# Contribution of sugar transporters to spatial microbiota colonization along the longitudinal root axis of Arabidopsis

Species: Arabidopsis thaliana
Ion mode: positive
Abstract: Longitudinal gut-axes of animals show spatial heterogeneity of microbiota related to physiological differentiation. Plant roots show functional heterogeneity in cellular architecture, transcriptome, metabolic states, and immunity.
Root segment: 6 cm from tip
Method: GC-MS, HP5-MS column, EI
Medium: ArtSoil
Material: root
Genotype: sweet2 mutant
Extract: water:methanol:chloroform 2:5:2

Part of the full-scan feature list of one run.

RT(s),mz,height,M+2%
309,121.0,3.9e3,-
309,68.0,1.6e3,-
309,64.0,1.1e4,-
309,138.0,1.0e4,-
309,137.0,9.9e3,-
309,166.0,9.8e3,5
309,94.5,9.8e3,-
309,162.0,9.5e3,-
309,208.0,6.7e3,12
309,141.0,4.7e3,-
309,115.0,4.6e3,-
309,139.0,3.0e3,-
310,99.1,7.4e3,-
310,157.0,3.9e3,-
310,111.0,3.8e3,-
310,123.0,1.5e3,-
310,237.0,1.4e3,-
311,98.1,9.2e3,-
312,159.0,3.0e3,-
313,129.0,1.5e3,-
313,221.0,2.2e3,-
314,235.0,1.3e3,-
316,173.1,3.5e3,-
316,117.0,1.1e4,-
317,68.0,1.4e3,-
318,146.1,9.4e3,-
318,99.0,4.5e3,-
319,189.0,2.7e3,-
320,204.0,4.1e3,-
320,129.0,2.1e3,-
320,145.0,1.6e3,-
320,120.0,1.1e4,-
320,90.0,5.7e3,-
320,116.0,3.2e3,-
320,92.0,2.5e3,-
320,198.0,2.2e3,-
321,220.0,2.7e3,-
322,104.0,1.0e4,-
322,129.0,1.6e3,-
322,95.0,1.5e3,-
